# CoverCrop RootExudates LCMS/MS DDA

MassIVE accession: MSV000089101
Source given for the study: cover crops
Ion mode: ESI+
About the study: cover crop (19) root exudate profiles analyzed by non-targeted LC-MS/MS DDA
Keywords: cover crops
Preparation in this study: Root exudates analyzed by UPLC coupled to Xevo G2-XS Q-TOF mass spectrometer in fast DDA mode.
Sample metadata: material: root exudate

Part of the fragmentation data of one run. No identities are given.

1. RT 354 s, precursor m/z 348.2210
VS [70-100%]: 302.248, 220.169
S [30-70%]: 303.254, 330.251, 302.258
M [10-30%]: 266.177, 289.147, 285.248, 320.263, 320.251, 248.170, 267.180
W [0-10%]: 248.160, 235.126, 289.131, 331.242, 221.169, 303.110, 138.050, 178.085, 231.138, 200.112

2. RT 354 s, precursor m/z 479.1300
VS [70-100%]: 265.107
M [10-30%]: 207.065, 266.113
W [0-10%]: 149.024, 375.103, 421.113, 215.052

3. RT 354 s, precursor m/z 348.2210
VS [70-100%]: 302.247
S [30-70%]: 220.167
M [10-30%]: 303.249, 266.177, 248.169, 220.177, 330.254, 330.240, 320.259, 248.158, 221.178, 289.143
W [0-10%]: 303.266, 162.136, 250.760, 162.126, 242.192, 331.246, 307.154, 202.157, 303.276, 290.211

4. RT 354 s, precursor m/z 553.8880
VS [70-100%]: 114.092
S [30-70%]: 324.761, 345.146, 268.214, 436.335, 228.166, 268.232, 479.717, 481.854
M [10-30%]: 359.773, 381.306, 426.343, 453.344, 341.244, 453.856, 228.156, 545.402, 211.199, 425.327, 381.799, 518.249, 537.201

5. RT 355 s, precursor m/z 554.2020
VS [70-100%]: 330.144
S [30-70%]: 232.074, 232.065
M [10-30%]: 456.313, 345.140, 325.264, 537.194, 114.090, 247.067, 326.239, 390.319, 453.860, 345.154, 196.168, 227.178, 381.303, 549.411, 325.251, 211.015, 323.236, 309.256, 398.322

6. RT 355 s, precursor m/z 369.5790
VS [70-100%]: 151.039
S [30-70%]: 114.092, 196.173
M [10-30%]: 96.044, 105.077, 95.060, 210.150, 213.197, 329.145, 169.135, 96.049, 155.131, 326.270, 111.043, 193.131, 243.070, 122.025, 287.148, 100.113
W [0-10%]: 287.220, 136.085, 149.022

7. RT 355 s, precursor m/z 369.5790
VS [70-100%]: 114.091
S [30-70%]: 96.045, 196.170
M [10-30%]: 151.045, 148.120, 96.089, 151.033, 209.177, 213.200, 111.054, 139.077, 155.132, 166.121, 278.218, 327.286, 227.174, 100.116, 143.109, 309.241, 96.054, 170.156, 225.167

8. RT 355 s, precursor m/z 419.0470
VS [70-100%]: 114.097
S [30-70%]: 236.199, 195.090, 360.220, 401.195, 149.028, 114.088, 100.110, 402.158, 211.098, 306.208, 165.147, 210.143, 147.122, 314.111, 245.159, 364.063, 319.134
M [10-30%]: 184.143, 362.208, 401.210, 269.102

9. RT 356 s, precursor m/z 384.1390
VS [70-100%]: 264.103
S [30-70%]: 236.109
M [10-30%]: 265.107, 114.090
W [0-10%]: 266.213, 158.057, 193.102, 191.083, 184.169, 237.120, 114.099, 196.169, 246.090, 100.110, 105.032, 166.122, 209.166, 283.237, 300.274, 326.291, 138.131, 210.158

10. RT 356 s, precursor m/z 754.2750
VS [70-100%]: 315.113
W [0-10%]: 649.235, 316.132, 754.282, 316.116, 621.258, 620.236, 604.217, 736.269, 287.117, 621.428, 523.152, 493.214, 385.188, 326.133, 177.113, 516.086, 338.153, 632.882, 695.394, 737.277, 145.106

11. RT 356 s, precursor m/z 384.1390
VS [70-100%]: 264.103
M [10-30%]: 236.106, 100.116, 114.091
W [0-10%]: 265.102, 158.066, 191.080, 236.122, 148.122, 166.129, 265.116, 266.209, 141.123, 283.249, 208.047, 100.108, 210.151, 184.170, 218.104, 206.122, 114.098, 237.121

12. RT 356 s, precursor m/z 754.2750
VS [70-100%]: 315.119, 315.105
S [30-70%]: 316.118, 604.213, 654.412, 736.279, 564.812, 695.961, 621.238
M [10-30%]: 737.278, 447.166, 746.835, 307.148, 722.734, 631.273, 565.316, 540.844, 704.118, 705.870, 626.216, 613.962, 736.337

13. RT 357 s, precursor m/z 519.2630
VS [70-100%]: 462.937
S [30-70%]: 265.103, 421.122, 498.754, 292.234, 114.096, 226.146, 455.831, 114.090, 207.068, 220.183, 446.848, 149.027, 265.969, 208.073, 397.308, 312.112, 402.170, 207.057, 133.084
M [10-30%]: 211.269, 278.018

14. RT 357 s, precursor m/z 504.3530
VS [70-100%]: 114.092
S [30-70%]: 333.773
M [10-30%]: 220.187, 262.214, 228.163, 83.083, 322.251, 117.064, 486.281, 254.166, 431.836, 323.240, 155.134, 344.213, 489.843, 276.732, 250.157, 215.101, 424.847, 432.337, 343.205, 268.208

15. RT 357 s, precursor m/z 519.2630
VS [70-100%]: 229.049, 424.358, 460.240, 207.069, 98.104, 114.089
S [30-70%]: 265.114, 322.191, 302.753, 449.234, 363.308, 136.165, 450.130, 430.721, 502.353, 100.118, 251.086, 255.145, 399.241, 392.308, 353.287, 479.230

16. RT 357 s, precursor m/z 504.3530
VS [70-100%]: 114.090
S [30-70%]: 389.814, 268.215
M [10-30%]: 341.246, 504.348, 230.228, 359.788, 207.077, 309.189, 422.327, 153.098, 390.312, 228.158, 440.361, 339.279, 319.248, 207.059, 431.846, 196.169, 148.117, 236.143, 381.797

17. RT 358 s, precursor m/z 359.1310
VS [70-100%]: 186.055
M [10-30%]: 166.125, 214.054
W [0-10%]: 84.046, 100.112, 254.252, 196.173, 100.120, 207.082, 148.047, 167.126, 167.135, 143.085, 232.223

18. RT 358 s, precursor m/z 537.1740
VS [70-100%]: 265.110
S [30-70%]: 479.157
M [10-30%]: 207.065, 229.044, 229.061, 313.126, 433.153
W [0-10%]: 266.110, 421.116, 519.243, 149.024, 273.091, 520.271, 423.731, 157.093, 305.080, 207.082, 403.111, 196.172, 198.014, 130.060, 466.241

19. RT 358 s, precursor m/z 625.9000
VS [70-100%]: 107.087, 569.310, 80.055, 500.666, 616.971, 568.280, 423.693, 89.058
S [30-70%]: 133.086, 519.304, 521.338, 568.902, 546.293, 394.185, 177.110, 124.080, 508.725, 567.414, 438.230, 569.407, 608.345, 102.065

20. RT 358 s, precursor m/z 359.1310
VS [70-100%]: 186.054
M [10-30%]: 166.119, 166.127, 84.043
W [0-10%]: 139.044, 151.122, 200.111, 299.200, 187.056, 100.111, 249.877, 214.052, 184.139, 157.106, 239.103, 299.183, 100.117, 351.180, 193.093, 128.076, 359.127, 133.031

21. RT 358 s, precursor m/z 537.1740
VS [70-100%]: 265.110
M [10-30%]: 479.154, 207.069, 149.024, 273.097
W [0-10%]: 405.688, 529.358, 266.114, 433.148, 313.125, 305.100, 338.736, 140.075, 313.111, 207.061, 114.097, 179.036, 523.861, 447.322, 416.331, 191.191, 363.146

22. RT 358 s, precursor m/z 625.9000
VS [70-100%]: 568.274, 133.087
S [30-70%]: 387.788, 583.922, 568.784, 184.071, 547.296, 569.909, 543.931, 583.596, 368.061, 453.363, 265.108, 150.087, 568.897, 546.795, 190.125, 561.913, 116.066, 575.875, 102.064, 384.143

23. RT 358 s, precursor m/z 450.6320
VS [70-100%]: 114.094
S [30-70%]: 390.296, 267.265, 149.015
M [10-30%]: 265.119, 100.118, 405.187, 210.150, 294.189, 196.169, 390.306, 109.102, 222.054, 303.180, 179.111, 394.240, 268.214, 158.104, 370.274, 279.203, 150.027, 226.129

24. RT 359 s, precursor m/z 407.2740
VS [70-100%]: 114.092
S [30-70%]: 155.142, 326.279, 229.072
M [10-30%]: 220.183, 209.166, 397.322, 83.089, 155.127, 389.195, 210.145, 327.299, 163.120, 100.112, 281.162, 117.149, 110.077, 349.194, 172.155, 196.136, 182.159, 265.100

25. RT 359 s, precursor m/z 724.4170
VS [70-100%]: 684.179, 455.234, 146.066, 439.353, 707.419, 397.246, 616.197, 652.505
S [30-70%]: 477.973, 471.311, 534.267, 425.087, 651.995, 707.512, 443.857, 574.422, 567.424, 715.029, 706.425, 508.261, 695.497, 422.182

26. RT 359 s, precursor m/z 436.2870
VS [70-100%]: 114.093
S [30-70%]: 213.165, 377.202
M [10-30%]: 238.233, 312.270, 86.060, 276.734, 393.157, 205.177, 315.194, 207.062, 236.172, 184.154, 220.181, 391.110, 200.134, 113.063, 233.164, 228.192, 149.031, 157.099, 225.114

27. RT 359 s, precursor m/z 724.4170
VS [70-100%]: 724.411
M [10-30%]: 717.016, 455.226, 213.205, 479.793, 326.156, 604.486, 596.218, 617.802
W [0-10%]: 337.221, 408.292, 341.257, 495.233, 715.521, 84.080, 493.898, 716.024, 716.545, 336.162, 443.266, 293.172, 706.992

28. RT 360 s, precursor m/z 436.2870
VS [70-100%]: 114.087
S [30-70%]: 114.095, 210.152
M [10-30%]: 182.049, 335.172, 228.158, 266.229, 296.253, 213.206, 326.760, 322.250, 127.041, 149.027, 206.102, 266.247, 176.122, 196.171, 207.074, 209.163, 223.099, 344.311, 263.133

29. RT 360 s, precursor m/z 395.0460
VS [70-100%]: 149.024
S [30-70%]: 207.067, 212.201, 229.048
M [10-30%]: 171.007
W [0-10%]: 150.028, 230.050, 208.069, 172.014, 121.037

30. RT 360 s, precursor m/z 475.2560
VS [70-100%]: 475.261
M [10-30%]: 318.948, 112.113, 144.086, 182.110, 114.092, 220.952, 261.114, 275.200, 299.169, 261.131, 191.112, 89.060, 278.995, 386.213, 430.241, 393.204, 123.082, 368.253, 347.929, 432.339, 350.001

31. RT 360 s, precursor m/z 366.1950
VS [70-100%]: 251.163, 237.146, 224.140, 110.026
S [30-70%]: 337.122, 114.086, 282.192, 285.110, 112.111, 157.012, 117.091, 151.042, 154.127, 135.121, 179.067, 348.255, 146.061, 188.985, 207.064, 239.081, 149.103, 167.060

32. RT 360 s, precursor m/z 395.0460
VS [70-100%]: 149.023
S [30-70%]: 207.066, 229.048
M [10-30%]: 171.005, 212.201
W [0-10%]: 171.016, 208.074, 212.213, 150.028

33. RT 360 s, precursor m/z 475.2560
VS [70-100%]: 475.253
S [30-70%]: 220.956
M [10-30%]: 382.305, 318.962, 114.091, 152.079, 393.219, 398.321, 202.110, 266.703, 213.195, 319.777, 329.246, 278.996, 339.207, 347.174, 393.148
W [0-10%]: 234.010, 302.065, 233.067, 265.110, 328.254

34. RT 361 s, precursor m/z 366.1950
VS [70-100%]: 59.050, 114.100, 249.147, 167.117
S [30-70%]: 84.081, 151.078, 191.066, 240.131, 348.217, 366.199, 348.196, 189.101, 218.127, 349.153, 161.130, 239.178, 349.259, 112.110, 285.161, 307.232, 349.174, 163.115

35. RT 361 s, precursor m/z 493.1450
VS [70-100%]: 265.108
S [30-70%]: 269.101
M [10-30%]: 207.068, 229.069, 149.021, 149.030, 266.112, 287.090
W [0-10%]: 171.066, 193.046, 270.106, 345.157, 288.111

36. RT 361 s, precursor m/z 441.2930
VS [70-100%]: 114.093, 210.146
S [30-70%]: 267.121, 112.113, 207.070, 211.093, 209.168, 213.198, 197.083, 149.022, 322.250
M [10-30%]: 268.218, 114.100, 166.121, 435.332, 166.131, 253.109, 115.093, 196.175, 326.284, 226.191, 266.219

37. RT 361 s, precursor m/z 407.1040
VS [70-100%]: 229.072
S [30-70%]: 114.091
M [10-30%]: 100.113, 268.217, 285.247, 209.166, 326.284
W [0-10%]: 196.168, 220.192, 196.179, 309.256, 323.238, 244.197, 325.210, 327.282, 156.092, 111.047, 197.184, 212.169, 148.124, 211.065, 209.043

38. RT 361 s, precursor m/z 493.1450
VS [70-100%]: 265.107
S [30-70%]: 269.101
M [10-30%]: 149.025, 207.068, 229.069
W [0-10%]: 171.066, 287.092, 266.113, 345.159

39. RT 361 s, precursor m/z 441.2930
VS [70-100%]: 114.095, 211.099, 209.169
S [30-70%]: 197.078, 112.112, 149.022, 196.172, 100.113, 322.253, 441.295, 227.182
M [10-30%]: 323.234, 115.101, 267.125, 266.218, 253.111, 210.153, 182.154, 211.163, 223.143, 308.169, 100.079

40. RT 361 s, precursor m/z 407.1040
VS [70-100%]: 114.094, 229.070
M [10-30%]: 100.112, 196.170, 326.283, 210.151, 196.180, 209.163, 220.185, 340.265
W [0-10%]: 167.076, 229.178, 225.118, 228.156, 230.070, 155.129, 265.242, 169.108, 261.175, 309.257, 398.829, 268.731

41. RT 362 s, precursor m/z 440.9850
VS [70-100%]: 114.093
S [30-70%]: 210.150
M [10-30%]: 196.172, 213.201, 149.027, 100.118, 227.178, 211.098, 228.161, 276.729, 115.100, 207.067, 155.129, 197.085, 326.280
W [0-10%]: 185.101, 308.249, 267.109, 268.223, 253.100, 111.080, 100.111

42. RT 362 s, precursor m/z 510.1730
VS [70-100%]: 232.070
S [30-70%]: 286.118, 301.117
M [10-30%]: 247.068
W [0-10%]: 247.077, 287.119, 302.124, 188.077, 197.141, 228.163, 203.074, 114.093, 382.784, 268.720, 128.079, 493.165, 478.169

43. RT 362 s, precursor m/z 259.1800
VS [70-100%]: 177.140
M [10-30%]: 95.059, 150.130, 95.065
W [0-10%]: 146.013, 148.125, 68.049, 143.092, 102.059, 88.079, 95.028, 56.058, 147.016, 149.128, 242.177, 119.081, 88.074

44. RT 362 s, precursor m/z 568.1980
VS [70-100%]: 493.170
S [30-70%]: 207.067, 247.071, 229.056, 265.111
M [10-30%]: 330.157, 446.363, 229.047, 344.136, 477.025, 330.140, 510.412, 495.401, 486.861, 413.133, 363.066, 382.805, 398.186, 301.119, 494.176, 232.075, 352.803

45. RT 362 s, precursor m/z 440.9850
VS [70-100%]: 114.092
S [30-70%]: 213.201, 149.026, 196.171
M [10-30%]: 268.213, 207.070, 155.132, 411.352, 265.229, 112.111, 322.248, 210.149, 211.090, 228.153, 253.108, 227.177, 323.237, 296.250, 302.254, 228.162
W [0-10%]: 100.114, 268.727

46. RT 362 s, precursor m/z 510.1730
VS [70-100%]: 232.070, 286.117
S [30-70%]: 247.070, 301.120
M [10-30%]: 287.129
W [0-10%]: 114.096, 301.135, 228.175, 233.073, 265.110, 182.159, 163.073, 354.793, 114.090, 333.269, 268.155, 203.083, 188.075, 268.717, 220.188, 493.156, 389.822

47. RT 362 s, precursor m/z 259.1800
VS [70-100%]: 177.140
M [10-30%]: 95.061, 178.142, 150.120, 150.128
W [0-10%]: 116.078, 68.050, 159.117, 150.140, 74.060, 88.076, 56.046, 161.010, 88.071, 151.137, 170.062, 143.084, 149.122, 160.007, 146.107, 202.096, 182.098

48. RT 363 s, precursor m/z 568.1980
VS [70-100%]: 493.175, 568.201, 265.110
S [30-70%]: 229.049, 547.398, 375.110, 207.070, 502.380, 197.183, 421.114
M [10-30%]: 363.070, 378.329, 301.119, 255.203, 453.114, 537.322, 352.215, 558.926, 551.297, 283.143, 398.267, 533.282

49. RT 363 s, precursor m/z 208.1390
VS [70-100%]: 84.960
M [10-30%]: 91.053, 79.053
W [0-10%]: 149.028, 150.034, 81.074, 121.032, 122.033, 131.096, 121.101, 93.073, 93.067, 150.029, 77.038, 79.063, 150.014, 93.037, 167.095, 96.086, 204.090, 194.102, 158.118

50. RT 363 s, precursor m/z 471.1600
VS [70-100%]: 281.103
S [30-70%]: 299.112, 195.063, 367.139, 385.147
M [10-30%]: 213.070, 171.066, 149.024, 282.106, 213.084
W [0-10%]: 390.235, 207.065, 300.115, 114.096, 265.107, 431.175, 351.143, 399.721, 251.142, 259.206, 388.958, 150.062

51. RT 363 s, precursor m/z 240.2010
VS [70-100%]: 158.156
S [30-70%]: 81.070, 210.128
M [10-30%]: 196.111, 211.132, 225.146, 159.162, 224.143, 79.059
W [0-10%]: 81.079, 196.119, 225.161, 83.090, 170.092, 123.125, 67.055, 97.103, 171.106, 71.052, 159.025, 224.134, 141.130

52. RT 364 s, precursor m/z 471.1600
VS [70-100%]: 281.098
S [30-70%]: 299.110
M [10-30%]: 195.064, 149.029, 367.146, 385.142, 149.019, 213.077, 385.153, 171.071, 207.077, 299.126, 114.093, 453.968, 265.108, 368.141
W [0-10%]: 282.107, 266.116, 358.278, 372.128, 471.160, 258.160

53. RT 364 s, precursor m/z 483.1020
VS [70-100%]: 251.092
S [30-70%]: 193.051, 237.077
M [10-30%]: 149.029, 149.020, 207.067, 114.093, 252.097
W [0-10%]: 277.072, 189.060, 238.080, 349.278

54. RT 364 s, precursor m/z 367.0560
VS [70-100%]: 247.054
S [30-70%]: 247.066
M [10-30%]: 114.100, 248.065, 349.204, 308.193, 163.113, 99.042, 214.201, 264.178
W [0-10%]: 279.164, 305.066, 226.190, 304.131, 285.069, 171.070, 149.020, 251.171, 332.270, 249.164, 109.099, 158.084

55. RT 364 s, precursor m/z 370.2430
VS [70-100%]: 114.092
M [10-30%]: 213.197, 210.149, 196.168
W [0-10%]: 209.163, 115.096, 100.112, 322.252, 279.213, 155.136, 265.124, 266.227, 239.195, 289.215, 117.041, 71.048, 203.144, 111.042, 105.074, 96.078, 292.273, 330.111

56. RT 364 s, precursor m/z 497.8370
VS [70-100%]: 114.090
S [30-70%]: 266.210, 210.152, 268.218, 114.097, 196.169, 324.752, 341.242
M [10-30%]: 336.227, 100.113, 228.158, 207.064, 213.195, 276.722, 388.285, 324.766, 228.168, 436.342, 276.732, 227.182, 453.346, 436.316

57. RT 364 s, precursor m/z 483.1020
VS [70-100%]: 251.092
S [30-70%]: 149.025, 237.076
M [10-30%]: 193.048, 273.076, 193.058, 114.093
W [0-10%]: 114.087, 248.224, 237.090, 210.160, 334.129, 207.073, 322.259, 277.072, 252.098, 323.229, 446.872, 447.206, 194.055, 184.141, 340.264

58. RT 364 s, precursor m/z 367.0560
VS [70-100%]: 247.059
M [10-30%]: 285.157, 293.140, 59.049, 147.130, 211.072, 59.054
W [0-10%]: 125.060, 286.178, 223.109, 267.084, 307.146, 169.110, 121.098, 171.002, 288.131, 281.140, 305.172, 267.143, 188.103, 295.210, 227.149

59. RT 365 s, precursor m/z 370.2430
VS [70-100%]: 114.093
S [30-70%]: 213.195
M [10-30%]: 196.174, 322.251, 100.119, 210.148, 126.094, 309.114
W [0-10%]: 346.120, 236.206, 197.174, 209.161, 309.257, 267.198, 149.033, 227.079, 141.121, 230.168, 115.096, 130.079, 256.077, 301.073

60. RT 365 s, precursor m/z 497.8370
VS [70-100%]: 114.092
S [30-70%]: 341.246, 435.335, 210.152, 266.208, 322.255, 266.220, 284.219, 268.214, 275.205, 324.754, 323.236, 208.068, 333.269, 309.259, 283.719, 184.182, 266.116
M [10-30%]: 276.730, 453.358, 166.125, 422.332

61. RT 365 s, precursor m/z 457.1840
VS [70-100%]: 149.070
S [30-70%]: 149.079, 399.172
M [10-30%]: 233.094, 207.117, 149.022, 323.114, 149.034, 233.086, 167.085, 382.065
W [0-10%]: 381.065, 207.067, 324.756, 189.106, 355.180, 123.092, 150.029, 114.092, 356.179, 189.055, 323.124

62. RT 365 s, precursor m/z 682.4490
VS [70-100%]: 521.171, 673.990, 464.273
S [30-70%]: 522.223, 538.260, 673.483, 432.204, 653.942, 625.450, 674.920, 376.162, 388.298, 559.063, 637.271, 651.374, 673.504, 445.755, 207.064, 673.892, 110.103, 384.179, 569.347

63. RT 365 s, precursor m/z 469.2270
VS [70-100%]: 149.032, 388.126, 416.242
S [30-70%]: 152.110, 113.107, 434.305, 145.136, 204.144, 265.104, 260.096, 271.122, 300.225, 184.178, 389.806, 217.205, 348.740, 452.364, 100.114, 258.150, 352.089, 115.105, 173.096
